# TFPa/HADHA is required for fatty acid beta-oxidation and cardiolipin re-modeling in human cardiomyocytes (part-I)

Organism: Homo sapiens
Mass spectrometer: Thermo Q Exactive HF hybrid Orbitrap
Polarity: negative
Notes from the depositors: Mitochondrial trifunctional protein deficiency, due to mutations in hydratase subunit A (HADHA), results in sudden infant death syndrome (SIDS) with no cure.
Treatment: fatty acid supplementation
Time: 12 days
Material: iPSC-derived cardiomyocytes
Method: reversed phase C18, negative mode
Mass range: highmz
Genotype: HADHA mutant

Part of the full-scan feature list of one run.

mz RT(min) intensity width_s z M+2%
1511.1141 4.75 1.4e5 2 2 -
1428.0500 4.75 1.4e5 2 1 59
1891.8730 4.75 1.3e5 3 2 -
1587.1133 4.75 1.3e5 2 1 -
1616.0811 4.75 1.2e5 2 1 -
1642.0968 4.75 1.2e5 2 - -
1610.0952 4.75 1.0e5 2 1 60
1353.0040 4.75 9.6e4 3 1 48
1561.0986 4.75 9.6e4 2 - -
1538.6179 4.75 9.4e4 2 2 -
1890.3719 4.75 8.5e4 3 1 -
1450.0751 4.75 8.2e4 2 1 108
1877.3771 4.75 7.3e4 3 2 -
1486.1097 4.75 6.8e4 2 2 -
1387.4209 4.75 6.5e4 2 - -
1641.0884 4.75 6.2e4 3 - -
1523.6190 4.75 5.6e4 2 - -
1271.3780 4.75 5.5e4 2 - -
1857.8603 4.75 5.3e4 4 2 -
1928.3749 4.75 4.9e4 2 - -
1914.8754 4.75 4.6e4 2 1 -
1833.3636 4.75 4.1e4 2 2 -
1221.7434 4.75 3.9e4 3 1 -
1862.3625 4.75 3.5e4 3 2 -
1753.1977 4.75 3.3e4 2 - -
1738.6957 4.75 3.1e4 3 - -
1644.1159 4.75 1.1e5 2 - -
1532.0948 4.75 1.1e5 6 - -
1540.6090 4.75 9.9e4 3 1 -
1666.0993 4.75 9.6e4 2 1 75
1524.6159 4.75 8.5e4 2 1 -
1551.6126 4.75 7.7e4 2 2 -
1576.0921 4.75 6.9e4 3 - -
1578.0929 4.75 6.6e4 3 - -
1888.3735 4.75 6.6e4 2 1 -
1930.3726 4.75 6.3e4 3 1 -
1376.0564 4.75 6.1e4 3 - -
1553.6081 4.75 6.1e4 2 2 -
1943.3759 4.75 5.6e4 1 - -
1916.3793 4.75 5.6e4 1 2 -
1886.3783 4.75 4.9e4 2 - -
1908.3714 4.75 4.8e4 3 - -
1583.1176 4.75 4.6e4 3 - -
1534.1071 4.75 4.4e4 4 1 -
1365.4376 4.75 4.4e4 3 - -
1888.8816 4.75 4.3e4 2 1 -
1928.8779 4.75 4.1e4 3 1 -
1910.3601 4.75 3.9e4 2 - -
1908.8760 4.75 3.8e4 1 - -
1943.8800 4.75 3.6e4 2 1 -
1559.0970 4.75 3.4e4 6 - -
1636.1112 4.75 3.3e4 1 - -
1223.7599 4.76 9.3e4 3 1 -
1484.0875 4.76 8.5e4 3 - -
1450.8379 4.76 4.7e4 2 2 -
1502.6068 4.76 6.6e4 1 - -
1482.0733 4.76 1.4e5 1 - -
1487.0275 4.76 1.4e5 2 1 33
1347.9687 4.76 9.8e4 1 1 71
1856.8535 4.76 9.1e4 4 - -
1519.1498 4.76 8.2e4 1 1 48
1321.9539 4.76 6.2e4 2 1 49
1394.9876 4.76 5.2e4 2 - -
1965.3283 4.76 5.1e4 2 1 82
1511.0246 4.76 5.0e4 1 1 -
1932.3760 4.76 4.9e4 3 1 -
1907.8728 4.76 4.0e4 2 - -
1932.8816 4.76 3.7e4 2 - -
1418.0262 4.76 3.6e4 4 1 -
1421.0049 4.76 3.3e4 1 1 -
1945.3822 4.76 3.1e4 1 - -
1957.8868 4.76 2.9e4 1 - -
1579.0937 4.76 2.8e4 2 1 -
1261.7403 4.76 2.6e4 1 1 -
1435.0033 4.76 2.4e4 1 - -
1413.4376 4.76 2.4e4 1 - -
1330.2656 4.77 6.6e4 2 2 -
1516.1071 4.77 5.6e4 1 - -
1474.0342 4.77 4.4e4 2 1 -
1486.0130 4.77 3.9e4 2 - -
1332.2691 4.77 3.7e4 2 - -
1437.0049 4.77 3.6e4 1 1 -
1378.4474 4.77 2.8e4 1 1 -
1945.8801 4.77 2.2e4 1 - -
1407.0355 4.77 9.4e4 2 - -
1397.9857 4.77 3.6e4 2 1 66
1468.0320 4.77 2.9e4 1 1 -
1650.0894 4.77 2.4e4 2 - -
1331.7681 4.78 5.7e4 3 1 -
1286.7562 4.78 3.5e4 2 1 43
1635.1408 4.78 3.0e4 2 - -
1562.0494 4.78 2.0e5 3 1 -
1406.0320 4.78 1.9e5 3 - -
1588.0622 4.78 1.1e5 3 1 -
1499.0688 4.78 8.5e4 2 1 46
1470.0525 4.78 5.4e4 2 - -
1536.0308 4.78 5.2e4 3 1 -
1675.0904 4.78 4.2e4 2 1 -
1408.0393 4.78 3.8e4 2 - -
1625.1326 4.78 2.7e4 2 - -
1341.8030 4.78 2.5e4 3 1 37
1727.1283 4.79 1.5e5 2 1 48
1991.3426 4.79 1.2e5 3 1 83
1604.1180 4.79 7.7e4 5 1 50
1584.1282 4.79 7.6e4 3 1 52
1721.1590 4.79 7.2e4 2 - -
1444.0395 4.79 6.2e4 4 1 -
1725.1091 4.79 4.6e4 2 - -
1745.1556 4.79 4.2e4 2 1 60
1719.1431 4.79 4.0e4 2 1 -
1616.1547 4.79 3.9e4 3 1 -
1390.9530 4.79 3.9e4 3 2 -
1577.0707 4.79 3.0e4 2 - -
1798.1168 4.79 3.4e4 2 1 46
1687.1027 4.79 3.2e4 2 1 109
1493.0557 4.79 2.9e4 2 - -
1699.0830 4.79 2.2e4 1 - -
1680.1169 4.79 2.3e4 3 - -
1612.0654 4.80 9.2e4 2 1 -
1726.1175 4.80 7.5e4 2 - -
1828.1656 4.80 6.6e4 2 1 -
1652.0865 4.80 6.6e4 2 1 -
1722.1640 4.80 5.8e4 2 1 19
1635.0871 4.80 4.0e4 1 1 79
1678.1058 4.80 3.7e4 3 - -
1610.0605 4.80 3.4e4 1 1 -
1494.0497 4.80 1.9e5 3 1 -
1479.0595 4.80 1.2e5 3 1 -
1452.0423 4.81 1.4e5 3 1 40
1640.1043 4.81 5.4e4 3 - -
1751.1246 4.81 4.6e4 3 1 104
1254.7656 4.81 4.5e4 2 1 35
1455.0449 4.81 1.5e5 7 - -
1655.1277 4.81 6.4e4 5 - -
1441.4684 4.82 5.0e4 2 - -
1441.9742 4.82 3.8e4 2 - -
1227.7484 4.82 3.7e4 5 1 65
1495.1456 4.84 1.3e5 4 1 41
1531.1424 4.84 7.8e4 2 1 -
1690.1242 4.84 4.3e4 4 1 61
1624.3930 4.84 2.5e4 2 - -
1704.1370 4.84 1.1e5 5 1 -
1622.3392 4.84 3.7e4 3 1 -
1628.1580 4.84 3.1e4 2 - -
1484.0767 4.84 2.4e4 2 - -
1591.1156 4.85 1.0e5 2 2 -
1552.6285 4.85 6.1e4 2 2 -
1621.8807 4.85 5.5e4 2 2 -
1905.8947 4.85 2.2e4 4 - -
1956.3874 4.85 5.2e4 4 - -
1918.3903 4.85 4.9e4 3 2 -
1578.1143 4.85 2.6e4 4 2 -
1566.1161 4.86 6.3e4 2 2 -
1604.6240 4.86 2.9e4 2 - -
1593.6263 4.86 2.7e4 3 - -
1513.0422 4.86 2.2e4 3 - -
1579.1148 4.87 4.7e4 3 2 -
1554.6244 4.87 3.7e4 3 - -
1580.6224 4.87 3.7e4 2 - -
1541.6118 4.87 3.0e4 3 1 -
1527.6256 4.87 3.0e4 2 1 51
1678.1259 4.87 9.9e4 3 1 68
1642.1056 4.87 7.1e4 4 1 57
1654.1200 4.87 6.7e4 7 - -
1994.9035 4.87 5.6e4 2 2 -
1209.7836 4.87 3.3e4 3 - -
1906.3866 4.87 2.8e4 3 2 -
1916.3958 4.87 2.5e4 1 1 -
1550.6189 4.87 2.4e4 1 - -
1540.1391 4.88 1.7e5 2 1 37
1545.0824 4.88 1.6e5 2 - -
1538.1269 4.88 1.2e5 3 - -
1526.1170 4.88 6.1e4 3 1 -
1605.1212 4.88 4.8e4 3 - -
1653.1052 4.88 3.7e4 3 - -
1512.1118 4.88 3.3e4 2 - -
1603.0964 4.88 2.9e4 2 - -
1514.0423 4.88 2.5e4 2 - -
1916.8930 4.88 2.3e4 1 1 -
1628.0902 4.88 3.1e4 1 1 -
1539.1306 4.89 1.2e5 3 - -
1490.1251 4.89 7.1e4 3 1 39
1637.1455 4.89 4.7e4 3 - -
1681.1428 4.89 4.4e4 4 1 23
1531.0745 4.89 3.8e4 4 - -
1730.1493 4.89 3.3e4 2 1 -
1511.1061 4.89 3.1e4 2 - -
1996.9135 4.89 1.0e5 4 1 13
1602.1494 4.89 1.0e5 4 - -
1488.0950 4.89 4.8e4 3 1 -
1703.1295 4.89 4.2e4 3 - -
1210.7880 4.89 2.5e4 3 1 -
1555.0978 4.90 1.1e5 4 - -
1997.4177 4.90 9.0e4 3 1 11
1566.1570 4.90 8.4e4 2 1 -
1603.1249 4.90 2.8e4 2 - -
1971.9049 4.91 1.9e5 5 1 14
1972.4070 4.91 1.4e5 5 1 -
1605.6362 4.91 3.1e4 5 2 -
1756.1657 4.91 2.2e4 3 1 64
1947.4014 4.91 1.6e5 4 - -
1985.4167 4.91 1.5e5 3 1 -
1556.1073 4.91 7.6e4 5 - -
1285.8152 4.91 7.2e4 4 1 30
1516.1461 4.91 7.0e4 3 1 36
1706.1557 4.91 5.7e4 3 1 56
1984.9150 4.92 1.8e5 3 1 15
1579.1467 4.92 3.7e4 1 - -
1692.1398 4.92 2.8e4 4 1 59
1921.3882 4.93 1.5e5 6 2 -
1947.9040 4.93 1.2e5 5 - -
1446.0640 4.93 9.2e4 6 1 41
1656.1402 4.93 9.2e4 4 1 61
1895.8828 4.93 5.5e4 2 2 -
1431.0432 4.93 4.6e4 5 1 43
1573.8953 4.93 3.2e4 2 - -
1700.1863 4.93 3.1e4 5 1 -
1583.1707 4.93 3.1e4 2 - -
1582.1319 4.93 2.8e4 3 - -
1603.0971 4.93 2.3e4 2 - -
1533.1657 4.94 1.0e5 2 - -
1948.4077 4.94 7.8e4 4 - -
1555.6211 4.94 6.1e4 2 1 -
1643.1253 4.94 4.2e4 4 - -
1274.0063 4.94 2.3e4 2 - -
1530.6117 4.95 4.7e4 2 1 -
1888.8945 4.95 3.4e4 2 1 -
1889.4008 4.95 3.3e4 2 - -
1324.0382 4.95 3.3e4 3 1 -
1519.1509 4.95 3.1e4 5 - -
1546.3394 4.95 2.7e4 2 - -
1568.0878 4.96 1.7e5 3 1 -
1449.1015 4.96 8.9e4 3 1 16
1923.3978 4.96 8.3e4 4 1 -
1399.9360 4.96 5.8e4 3 2 -
1654.1186 4.96 5.6e4 4 - -
1923.9007 4.96 5.0e4 3 - -
1553.0837 4.96 3.9e4 4 - -
1778.7177 4.96 3.3e4 2 2 -
1363.9353 4.96 2.8e4 3 - -
1429.0227 4.96 2.4e4 3 1 -
1628.1030 4.97 1.5e5 2 1 -
1464.0365 4.97 8.8e4 3 - -
1615.1013 4.97 6.9e4 2 1 -
1299.7775 4.97 5.6e4 4 - -
1500.8520 4.97 4.2e4 2 - -
1640.1217 4.97 3.7e4 2 1 -
1396.0712 4.97 3.1e4 3 - -
1468.1124 4.97 2.6e4 2 - -
1450.0256 4.98 7.5e4 2 1 60
1563.0777 4.98 6.7e4 1 1 -
1500.2998 4.98 6.1e4 2 1 -
1398.0007 4.98 4.7e4 2 1 -
1362.9347 4.98 3.6e4 4 - -
1993.2794 4.98 2.5e4 2 1 -
1587.1433 4.98 1.7e5 5 - -
1471.0555 4.98 6.6e4 5 - -
1300.7805 4.98 4.3e4 4 1 -
1476.1263 4.98 2.6e4 2 1 -
1948.9122 4.99 6.3e4 3 1 -
1949.4179 4.99 6.3e4 3 1 -
1247.8002 4.99 5.1e4 4 1 -
1412.9409 4.99 3.7e4 2 2 -
1974.4250 4.99 3.7e4 3 - -
1397.0760 4.99 2.2e4 4 - -
1594.1043 4.99 1.2e5 4 1 -
1536.1255 4.99 1.0e5 3 1 -
1481.0686 4.99 8.0e4 8 1 47
1470.0506 4.99 7.5e4 5 - -
1973.9217 4.99 4.3e4 2 1 -
1458.0559 4.99 3.5e4 3 1 41
1805.2337 4.99 2.8e4 3 1 -
1805.7395 4.99 2.7e4 2 - -
1708.1718 5.00 2.2e4 3 1 81
1960.9181 5.01 4.2e4 3 2 -
1563.1481 5.01 9.4e4 3 - -
1676.1851 5.01 6.7e4 4 1 61
1564.1424 5.02 3.3e4 3 - -
1653.1796 5.02 2.8e4 3 - -
1645.1264 5.02 2.6e4 3 - -
1436.0091 5.02 2.2e4 2 - -
1630.1022 5.03 1.3e5 3 1 45
1454.0226 5.03 9.3e4 3 1 48
1559.1198 5.03 8.6e4 3 - -
1616.1002 5.03 3.6e4 3 1 -
1261.8133 5.03 3.5e4 4 1 -
1412.9957 5.03 3.0e4 3 1 -
1300.0203 5.03 2.4e4 4 1 -
1576.0505 5.03 1.1e5 2 1 -
1440.0155 5.03 9.7e4 3 1 -
1466.0374 5.03 6.1e4 4 - -
1311.0439 5.03 2.4e4 1 1 -
1592.1053 5.04 3.7e4 3 - -
1629.1022 5.04 4.7e4 3 - -
1437.0106 5.04 2.5e4 3 - -
1552.0318 5.05 1.0e5 3 1 -
1607.1054 5.05 5.5e4 3 - -
1593.1089 5.05 3.5e4 2 - -
1603.0791 5.05 3.2e4 3 - -
1467.0454 5.05 3.2e4 4 - -
1628.0870 5.05 2.7e4 1 - -
1558.0845 5.05 1.9e5 3 1 -
1439.0122 5.05 1.1e5 4 - -
1253.8138 5.05 1.1e5 2 1 29
1465.0356 5.05 7.2e4 12 - -
1655.1167 5.05 3.4e4 5 - -
1502.0298 5.05 2.8e4 2 - -
1613.0986 5.06 3.4e4 1 1 -
1536.0610 5.06 1.5e5 4 1 -
1472.0716 5.06 1.1e5 9 1 47
1511.0913 5.06 9.7e4 4 - -
1456.0687 5.06 2.2e4 1 - -
1494.0269 5.07 7.5e4 3 1 -
1462.0275 5.07 1.1e5 4 1 -
1651.1724 5.09 1.3e5 3 - -
1569.1273 5.09 1.3e5 4 - -
1632.1520 5.09 1.3e5 7 1 -
1562.1385 5.09 8.5e4 2 - -
1542.1251 5.09 6.9e4 3 - -
1953.9207 5.09 5.2e4 3 1 107
1619.1494 5.09 4.8e4 4 - -
1930.4047 5.09 4.6e4 2 2 -
1691.1684 5.09 4.6e4 3 - -
1674.1683 5.09 4.3e4 6 - -
1430.0227 5.09 3.9e4 4 1 -
1672.1605 5.09 3.5e4 7 - -
1542.6226 5.09 3.2e4 2 - -
1960.4179 5.09 3.1e4 3 1 -
1346.0621 5.09 2.7e4 3 1 -
1964.4214 5.09 2.6e4 3 2 -
1920.9012 5.09 2.2e4 3 1 73
1676.1775 5.10 6.0e4 4 - -
1973.4253 5.10 2.7e4 3 2 -
1560.6308 5.10 9.5e4 2 1 19
1551.6262 5.10 7.6e4 3 1 21
1658.1722 5.10 6.0e4 5 1 -
1954.4215 5.10 3.5e4 2 1 -
1977.4266 5.10 3.4e4 2 1 -
1547.6230 5.10 3.0e4 2 1 -
1572.6319 5.10 2.9e4 2 - -
1967.4221 5.10 2.2e4 3 2 -
1543.1239 5.10 6.5e4 3 1 -
1956.9210 5.10 6.2e4 3 1 48
1569.6369 5.10 5.6e4 3 1 -
1573.6374 5.10 5.2e4 3 - -
1683.1778 5.10 5.0e4 3 - -
1460.0722 5.10 4.9e4 3 1 -
1690.1648 5.10 4.7e4 3 - -
1673.1575 5.10 4.6e4 5 - -
1708.1821 5.10 3.4e4 4 1 -
1328.0495 5.10 3.4e4 3 1 45
1305.8025 5.10 3.4e4 4 1 -
1929.9038 5.10 3.3e4 2 - -
1666.1718 5.10 3.3e4 3 1 -
1585.6378 5.10 3.2e4 2 1 56
1556.6277 5.10 3.0e4 2 1 -
1692.1743 5.10 3.0e4 4 1 -
1942.4152 5.10 2.5e4 2 2 -
1543.6229 5.10 2.3e4 2 2 -
1986.9321 5.10 2.2e4 2 - -
1978.9311 5.11 2.5e4 4 1 57
1594.6417 5.11 2.2e4 3 1 -
1564.6327 5.11 4.4e4 3 1 31
1582.6432 5.11 2.7e4 2 1 -
1616.1666 5.12 1.8e5 3 1 53
1603.1431 5.12 1.2e5 5 - -
1488.0482 5.12 1.0e5 4 - -
1486.0864 5.12 1.0e5 3 1 -
1518.0878 5.12 6.5e4 4 1 -
1456.0434 5.12 6.4e4 2 1 -
1684.1877 5.12 5.8e4 4 1 -
1657.1491 5.12 3.6e4 6 - -
1322.0608 5.12 3.6e4 2 1 39
1296.0444 5.12 3.5e4 3 1 43
1545.1143 5.12 3.4e4 7 - -
1694.1613 5.12 2.8e4 4 1 -
1442.1126 5.12 2.8e4 2 1 39
1574.6400 5.12 2.7e4 3 1 93
1645.1411 5.12 2.7e4 4 - -
1974.4276 5.12 2.6e4 3 1 -
1647.1496 5.12 3.8e4 3 - -
1894.2909 5.12 3.1e4 3 1 74
1974.9307 5.12 2.3e4 2 - -
1254.7688 5.12 2.2e4 3 1 -
1620.1571 5.13 1.6e5 5 1 -
1415.0106 5.13 2.5e4 3 - -
1716.1838 5.13 2.2e4 4 1 -
1517.0694 5.14 4.5e4 3 - -
1593.1354 5.14 2.7e4 1 - -
1543.1003 5.14 2.6e4 2 - -
1562.0764 5.14 9.7e4 3 1 -
1537.1071 5.14 5.5e4 4 - -
1792.2268 5.14 4.1e4 2 1 54
1703.1956 5.14 3.3e4 5 - -
1459.0958 5.14 3.0e4 2 - -
1553.0491 5.14 2.6e4 2 - -
1682.1680 5.14 2.3e4 7 - -
1642.1839 5.14 1.3e5 3 1 52
1279.8176 5.15 1.6e5 4 - -
1656.1362 5.15 3.7e4 12 - -
